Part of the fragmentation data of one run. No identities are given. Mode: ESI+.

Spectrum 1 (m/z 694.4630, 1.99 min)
125.0020 <1>
184.0731 <22>
473.2684 <1>
485.1959 <1>
514.2675 <1>
531.1866 <1>
532.3447 <3>
549.3089 <1>
579.5352 <7>
588.2978 <16>
601.2767 <1>
632.2985 <3>
634.2916 <7>
694.4666 <100>

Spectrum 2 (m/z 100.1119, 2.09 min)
53.0413 <4>
55.0577 <100>
83.0878 <76>
100.1146 <76>

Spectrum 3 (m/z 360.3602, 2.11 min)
77.0440 <1>
105.0339 <15>
163.0743 <100>
214.9509 <7>
268.3016 <32>
343.1553 <19>

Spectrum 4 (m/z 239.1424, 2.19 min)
105.0316 <21>
154.0908 <10>
155.0419 <43>
163.0682 <5>
163.0889 <21>
170.0815 <16>
239.1397 <100>

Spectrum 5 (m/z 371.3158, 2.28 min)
59.0643 <95>
100.1110 <10>
101.0601 <78>
101.1148 <44>
111.0457 <5>
129.0559 <38>
147.0633 <72>
259.1905 <70>
267.0044 <32>
371.3105 <100>

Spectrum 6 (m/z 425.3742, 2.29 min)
83.0908 <8>
88.1085 <3>
100.1112 <8>
112.9194 <6>
172.9785 <100>
186.1568 <8>
214.9993 <13>
215.0248 <49>
216.9719 <13>
239.1517 <23>
244.9131 <39>
304.9499 <25>
304.9761 <26>
338.0977 <11>
364.9912 <16>
407.2588 <41>
408.2592 <17>
408.3333 <6>

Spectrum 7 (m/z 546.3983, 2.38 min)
83.0850 <4>
104.1100 <6>
109.0979 <5>
127.1162 <7>
139.0679 <1>
155.1431 <4>
157.0838 <6>
213.1139 <36>
341.3022 <2>
355.2697 <7>
355.2907 <57>
357.2249 <100>
385.2357 <2>
385.2614 <78>
487.2697 <13>
487.2936 <12>
511.3592 <45>
529.3806 <15>

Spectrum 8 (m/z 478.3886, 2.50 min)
88.0773 <15>
88.0914 <3>
88.1129 <66>
415.9772 <4>
478.3836 <100>

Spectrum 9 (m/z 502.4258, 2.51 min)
100.1112 <100>
195.1354 <11>

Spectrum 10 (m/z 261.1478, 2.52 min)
98.9764 <100>
99.9802 <53>
140.0005 <20>
141.0005 <14>
141.0388 <3>
159.9740 <9>
159.9945 <6>
160.0356 <12>
200.0611 <6>
201.0610 <18>
220.0886 <39>

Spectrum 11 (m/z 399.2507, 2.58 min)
98.9771 <2>
124.9990 <3>
199.0759 <24>
216.9887 <4>
232.9395 <2>
236.9416 <2>
256.9634 <38>
299.1588 <18>
338.9421 <4>
338.9666 <60>
338.9957 <15>
356.9765 <6>
399.2459 <100>

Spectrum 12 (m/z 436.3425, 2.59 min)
149.0262 <79>
167.0339 <18>
213.9330 <3>
261.1549 <3>
279.1531 <27>
391.2888 <100>

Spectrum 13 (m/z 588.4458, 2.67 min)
198.1676 <2>
399.1218 <4>
447.9208 <2>
468.2038 <5>
487.2724 <3>
553.2460 <3>
588.4486 <100>

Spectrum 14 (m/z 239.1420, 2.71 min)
100.1112 <27>
105.0353 <28>
110.0228 <35>
127.0491 <13>
134.9025 <23>
152.0663 <25>
152.9149 <100>
153.9378 <25>
163.0794 <97>
170.0804 <35>
194.9267 <9>
197.0855 <66>

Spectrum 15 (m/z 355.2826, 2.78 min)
81.0699 <4>
127.1108 <10>
128.9520 <6>
155.0588 <5>
190.9127 <10>
199.0679 <14>
234.8955 <6>
234.9066 <5>
248.9193 <6>
255.1392 <6>
294.9489 <19>
294.9950 <4>
295.0326 <6>
295.1611 <6>
295.2030 <4>
311.0121 <4>
336.9721 <7>
355.2796 <100>

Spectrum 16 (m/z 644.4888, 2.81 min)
128.9568 <1>
459.2733 <22>
545.1382 <2>
584.2820 <1>
644.4880 <100>

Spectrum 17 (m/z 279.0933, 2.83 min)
54.9860 <3>
71.9559 <3>
98.9758 <98>
149.0235 <28>
158.9945 <84>
159.0324 <69>
173.0472 <9>
183.0463 <3>
196.9225 <14>
201.0440 <40>
205.0843 <6>
219.0186 <9>
219.0572 <35>
219.0853 <24>
219.1227 <1>
279.0927 <100>

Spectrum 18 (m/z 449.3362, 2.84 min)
59.0614 <47>
238.9512 <5>
431.0850 <2>
449.3385 <100>

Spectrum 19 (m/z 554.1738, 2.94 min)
73.0487 <2>
207.0336 <14>
223.0645 <25>
265.0185 <1>
267.0007 <24>
281.0512 <26>
297.0821 <6>
341.0181 <4>
355.0692 <70>
371.1018 <100>
429.0911 <2>
519.1425 <7>
537.1452 <11>
554.1766 <27>

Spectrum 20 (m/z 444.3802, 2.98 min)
59.0640 <19>
157.9080 <5>
175.9170 <6>
399.2540 <19>
444.3811 <100>

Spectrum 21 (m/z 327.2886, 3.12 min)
57.0386 <1>
57.0712 <2>
77.0400 <3>
80.9777 <2>
80.9860 <1>
83.0882 <4>
97.1028 <2>
98.9843 <37>
100.1111 <2>
146.9212 <5>
152.0598 <6>
153.0732 <10>
174.9902 <21>
215.0237 <10>
233.0366 <1>
251.0029 <17>
309.2037 <1>
327.2910 <100>

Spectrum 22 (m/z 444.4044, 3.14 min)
83.0837 <7>
100.1122 <64>
309.1945 <14>
309.2111 <58>
310.2126 <100>
383.2514 <9>
384.2503 <21>
444.4030 <98>

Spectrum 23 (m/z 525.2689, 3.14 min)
367.2741 <5>
391.2074 <18>
391.2231 <12>
465.2326 <6>
465.2530 <100>
525.2699 <36>

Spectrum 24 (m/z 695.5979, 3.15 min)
333.2912 <1>
350.2997 <2>
351.3083 <100>
580.5358 <11>
695.6025 <26>

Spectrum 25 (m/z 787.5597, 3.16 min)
309.2106 <32>
365.2347 <1>
383.2472 <10>
401.2619 <9>
443.2675 <100>
475.2934 <2>
635.4861 <4>
635.5106 <3>
653.4991 <12>
727.5438 <37>
787.5619 <91>

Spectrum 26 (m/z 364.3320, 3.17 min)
72.0895 <3>
85.1009 <1>
96.0929 <5>
100.1083 <3>
237.2471 <10>
255.2686 <21>
273.2657 <11>
281.1566 <14>
328.2893 <9>
329.2985 <100>
347.2863 <12>
347.3108 <32>

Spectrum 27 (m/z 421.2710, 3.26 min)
113.0022 <26>
154.9327 <14>
169.0251 <74>
172.9389 <4>
198.9612 <22>
256.9660 <10>
257.0018 <44>
262.9969 <4>
272.9546 <5>
295.9848 <6>
298.9375 <3>
300.9358 <10>
300.9920 <21>
316.9209 <10>
316.9467 <7>
326.0353 <10>
338.9736 <16>
421.2719 <100>

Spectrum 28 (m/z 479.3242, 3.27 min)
59.0623 <18>
88.0770 <5>
88.1134 <28>
89.1157 <6>
479.3286 <100>

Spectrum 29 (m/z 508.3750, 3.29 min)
88.0757 <37>
88.1129 <100>
491.2822 <4>

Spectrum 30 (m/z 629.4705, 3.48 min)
59.0627 <21>
100.1169 <3>
239.0856 <5>
267.0073 <10>
356.0867 <3>
372.1072 <3>
569.1248 <14>
569.1915 <11>
569.2419 <11>
629.4784 <100>

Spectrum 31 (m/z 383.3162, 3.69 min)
81.0671 <9>
112.9234 <15>
130.9329 <100>
154.9284 <24>
172.9413 <6>
172.9793 <90>
174.9218 <19>
190.9886 <7>
216.9689 <21>
218.9443 <4>
218.9565 <25>
234.9791 <31>
260.9531 <8>
278.9680 <28>
322.9591 <22>
322.9846 <34>
323.0013 <58>
339.0065 <88>

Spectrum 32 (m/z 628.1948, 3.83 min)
73.0478 <3>
147.0684 <2>
149.0450 <2>
207.0337 <11>
223.0633 <24>
241.0761 <2>
266.9992 <24>
281.0507 <21>
297.0828 <6>
324.9985 <2>
341.0194 <21>
355.0713 <99>
371.1014 <100>
429.0920 <16>
445.1195 <27>
593.1470 <4>
611.1671 <7>
628.1968 <74>

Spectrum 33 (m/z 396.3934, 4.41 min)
59.0632 <98>
88.1123 <3>
151.0853 <3>
170.0822 <2>
171.9297 <4>
185.1571 <2>
212.1358 <3>
229.9647 <4>
270.1472 <3>
292.0025 <3>
295.1366 <3>
295.1802 <3>
309.2285 <3>
313.1599 <3>
313.2049 <3>
351.3484 <3>
378.2184 <4>
396.3935 <100>

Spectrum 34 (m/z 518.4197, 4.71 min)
83.0872 <2>
100.1115 <31>
313.2770 <3>
483.3250 <1>
518.4175 <100>

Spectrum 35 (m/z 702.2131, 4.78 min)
73.0466 <1>
149.0437 <1>
207.0323 <3>
223.0619 <12>
266.9972 <14>
281.0515 <16>
297.0793 <8>
341.0178 <32>
355.0695 <63>
371.1016 <54>
429.0878 <39>
445.1200 <40>
519.1283 <4>
667.1687 <10>
702.2128 <100>

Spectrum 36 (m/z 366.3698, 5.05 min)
88.0773 <3>
88.1134 <29>
100.1131 <4>
149.0204 <3>
181.0625 <2>
201.0452 <13>
223.1087 <4>
265.1190 <2>
267.1454 <2>
279.0931 <100>
282.1787 <3>
283.1409 <3>
283.2169 <3>
284.2974 <14>
306.0362 <2>
306.1671 <4>
324.1989 <4>
349.2179 <4>

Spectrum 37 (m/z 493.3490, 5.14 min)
102.1303 <11>
103.1321 <2>
307.1087 <14>
321.2009 <6>
327.2629 <13>
349.2310 <3>
433.0185 <2>
476.2854 <2>
476.3116 <8>
493.3442 <100>

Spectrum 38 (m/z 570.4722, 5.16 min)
83.0839 <6>
100.1117 <58>
385.2210 <21>
445.0084 <6>
552.3032 <10>
570.4667 <100>

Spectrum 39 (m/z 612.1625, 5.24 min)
207.0312 <16>
223.0644 <25>
248.9881 <1>
265.0194 <1>
266.9933 <6>
281.0522 <100>
297.0838 <52>
299.0616 <5>
355.0714 <84>
371.1015 <4>
373.0809 <9>
595.1412 <21>
612.1658 <85>

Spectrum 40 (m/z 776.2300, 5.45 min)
147.0643 <1>
207.0314 <2>
223.0642 <5>
266.9992 <6>
281.0509 <16>
297.0827 <5>
326.9675 <1>
341.0177 <14>
355.0708 <33>
371.1015 <32>
389.1097 <2>
415.0371 <3>
429.0869 <19>
445.1186 <20>
503.1108 <12>
519.1438 <4>
741.1961 <13>
776.2311 <100>

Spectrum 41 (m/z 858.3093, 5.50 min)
55.0617 <1>
100.1135 <15>
734.6208 <4>
858.3062 <100>

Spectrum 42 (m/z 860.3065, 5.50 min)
59.0629 <4>
100.1120 <17>
100.1203 <5>
101.1184 <2>
860.3163 <100>

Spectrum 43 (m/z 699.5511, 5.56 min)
59.0628 <8>
105.0707 <2>
579.5214 <5>
601.5174 <12>
601.5468 <2>
654.4497 <7>
682.4421 <5>
682.4643 <5>
699.5504 <100>

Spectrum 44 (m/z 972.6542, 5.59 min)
327.2889 <2>
607.1904 <1>
613.5250 <25>
910.4980 <1>
911.4692 <1>
911.5058 <3>
912.5031 <100>
972.6499 <82>

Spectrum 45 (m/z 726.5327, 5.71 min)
74.0945 <11>
74.1009 <74>
88.0748 <24>
335.1399 <12>
414.2837 <26>
487.0544 <72>
661.2176 <100>

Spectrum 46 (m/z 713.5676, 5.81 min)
59.0641 <9>
592.3692 <3>
639.3731 <3>
640.3674 <1>
640.3986 <4>
648.4203 <10>
648.4474 <17>
696.4282 <3>
696.4547 <34>
713.5606 <100>

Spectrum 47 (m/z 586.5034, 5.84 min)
88.0774 <37>
88.1134 <100>

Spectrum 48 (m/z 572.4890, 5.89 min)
74.0997 <34>
100.1118 <6>
185.1598 <8>
212.1387 <9>
252.9861 <19>
266.9966 <10>
267.0231 <6>
414.2632 <16>
461.0374 <8>
512.2293 <13>
521.2915 <18>
537.3223 <9>
555.3407 <9>
572.4868 <100>

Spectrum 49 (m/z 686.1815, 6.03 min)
73.0478 <1>
207.0305 <5>
223.0642 <11>
267.0007 <13>
281.0523 <25>
297.0835 <10>
341.0167 <5>
355.0704 <82>
371.1010 <57>
373.0805 <4>
429.0878 <10>
669.1385 <3>
686.1840 <100>

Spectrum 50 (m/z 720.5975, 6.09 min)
125.0020 <1>
184.0736 <24>
185.0766 <11>
186.0776 <8>
187.0809 <1>
702.6037 <1>
717.5931 <1>
718.3026 <1>
720.6006 <100>

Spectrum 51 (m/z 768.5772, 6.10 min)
88.1082 <2>
88.1148 <2>
556.5081 <33>
556.5197 <5>
680.4941 <14>
680.5154 <9>
681.4933 <6>
739.5370 <9>
739.5648 <5>
739.5888 <26>
748.2137 <9>
768.5726 <100>

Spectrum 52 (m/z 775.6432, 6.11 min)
184.0732 <23>
699.5818 <1>
717.5901 <100>
775.6433 <15>

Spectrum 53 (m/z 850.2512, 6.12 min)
207.0334 <2>
221.0836 <1>
223.0639 <3>
267.0012 <4>
281.0493 <10>
297.0829 <5>
341.0187 <13>
355.0701 <40>
371.1009 <29>
429.0862 <14>
445.1225 <18>
503.1090 <5>
519.1454 <2>
577.1250 <2>
593.1526 <1>
799.1703 <1>
815.2237 <12>
850.2524 <100>

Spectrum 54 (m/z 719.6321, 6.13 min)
124.9990 <2>
184.0731 <100>
185.0765 <33>
186.0781 <14>
701.5848 <4>

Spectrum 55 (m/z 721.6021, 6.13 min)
86.0985 <1>
124.9983 <2>
184.0738 <16>
185.0775 <11>
186.0779 <11>
187.0809 <4>
188.0760 <1>
717.5856 <2>
719.5927 <8>
721.6004 <100>

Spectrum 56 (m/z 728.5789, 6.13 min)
86.0952 <2>
184.0729 <51>
534.5220 <4>
556.5067 <28>
567.2552 <7>
680.4743 <11>
680.4965 <18>
680.5114 <35>
717.5594 <10>
717.5862 <100>
718.5708 <10>
718.6238 <22>
728.5778 <49>

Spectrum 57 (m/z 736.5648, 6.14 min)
86.0988 <1>
264.2684 <1>
294.2749 <2>
294.2858 <1>
469.8110 <1>
516.5153 <10>
534.5215 <11>
696.4630 <5>
707.0323 <4>
707.5206 <1>
734.2010 <1>
736.5648 <100>

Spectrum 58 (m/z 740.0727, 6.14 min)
146.9852 <2>
516.5041 <3>
556.5057 <74>
557.5089 <14>
680.4974 <100>
681.4648 <2>
681.5037 <13>
740.0629 <5>

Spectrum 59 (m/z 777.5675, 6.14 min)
184.0751 <27>
185.0699 <11>
185.0888 <2>
186.0791 <4>
458.2323 <2>
480.7942 <8>
517.3037 <12>
556.5028 <7>
680.4888 <4>
718.0288 <5>
718.5885 <23>
718.6264 <2>
719.6005 <100>
739.5673 <14>
739.5967 <9>
747.5604 <14>
756.4838 <7>
777.5656 <14>

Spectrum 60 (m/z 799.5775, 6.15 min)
442.2509 <3>
556.4986 <5>
556.5186 <5>
680.4975 <24>
739.5696 <100>
740.4979 <2>
747.5546 <12>
799.5790 <70>

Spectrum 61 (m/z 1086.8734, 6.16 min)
184.0718 <11>
534.5448 <2>
556.5024 <11>
680.4937 <11>
717.5364 <4>
717.5903 <100>
718.5954 <4>
728.5709 <6>
739.5690 <62>
739.6138 <2>
740.5662 <10>
900.6625 <3>
1086.8604 <86>

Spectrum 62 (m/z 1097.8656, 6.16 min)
556.5062 <6>
680.4981 <21>
739.5709 <100>
740.5684 <4>
1097.8589 <43>

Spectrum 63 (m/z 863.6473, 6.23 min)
340.2833 <1>
445.2023 <8>
446.2052 <7>
494.2909 <1>
532.2336 <15>
533.2398 <19>
579.5343 <85>
715.4603 <10>
716.4625 <60>
764.5463 <38>
802.4919 <7>
803.4939 <100>
863.6508 <36>

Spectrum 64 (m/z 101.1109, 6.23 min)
55.0566 <15>
56.0600 <28>
59.0653 <30>
60.0504 <2>
84.0896 <43>
101.1110 <100>

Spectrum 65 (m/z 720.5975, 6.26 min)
184.0715 <26>
185.0749 <6>
186.0755 <8>
313.1350 <1>
330.1717 <5>
720.6011 <100>

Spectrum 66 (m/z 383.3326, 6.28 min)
59.0631 <3>
81.0764 <1>
95.0867 <5>
98.9763 <5>
131.0830 <2>
137.1260 <1>
157.0936 <7>
187.1494 <1>
236.9747 <4>
280.9665 <1>
322.9821 <24>
324.2032 <4>
383.3318 <100>

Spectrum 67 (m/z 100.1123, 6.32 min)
53.0413 <4>
55.0577 <100>
55.0781 <1>
83.0874 <84>
100.1140 <88>

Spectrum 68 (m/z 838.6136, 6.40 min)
88.0755 <10>
88.1139 <14>
100.1142 <25>
579.5357 <100>
580.5338 <11>
619.5411 <6>
740.5969 <5>
753.5696 <14>
761.5020 <11>
765.5480 <10>
773.5178 <7>
778.4717 <3>
778.5238 <5>
780.4972 <7>
780.5382 <10>
802.3948 <3>
807.0040 <12>
821.4617 <13>

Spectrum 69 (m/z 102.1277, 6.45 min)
58.0675 <7>
60.0473 <73>
60.0844 <15>
72.0824 <2>
74.0979 <5>
102.1295 <100>

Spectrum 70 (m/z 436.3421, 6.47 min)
149.0222 <69>
391.2803 <100>
419.3133 <28>

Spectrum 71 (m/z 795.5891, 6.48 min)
579.5306 <100>
700.2642 <2>
778.5532 <16>
795.5922 <6>

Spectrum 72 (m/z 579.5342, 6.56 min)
211.0914 <1>
579.5336 <100>

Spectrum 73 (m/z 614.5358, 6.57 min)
88.0784 <14>
88.1125 <46>
100.1104 <6>
238.9682 <22>
252.9866 <14>
267.0045 <15>
281.0002 <10>
281.0139 <42>
295.0337 <51>
309.0440 <22>
549.3249 <13>
561.3618 <4>
563.3270 <12>
563.3478 <19>
563.3620 <4>
579.3709 <86>
597.3837 <37>
614.5348 <100>

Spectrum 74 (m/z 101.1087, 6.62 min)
54.0423 <1>
55.0564 <18>
56.0610 <26>
59.0633 <38>
83.0842 <3>
84.0909 <40>
101.1104 <100>

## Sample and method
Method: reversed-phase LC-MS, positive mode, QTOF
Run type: standard
Material: lipid standards
Project: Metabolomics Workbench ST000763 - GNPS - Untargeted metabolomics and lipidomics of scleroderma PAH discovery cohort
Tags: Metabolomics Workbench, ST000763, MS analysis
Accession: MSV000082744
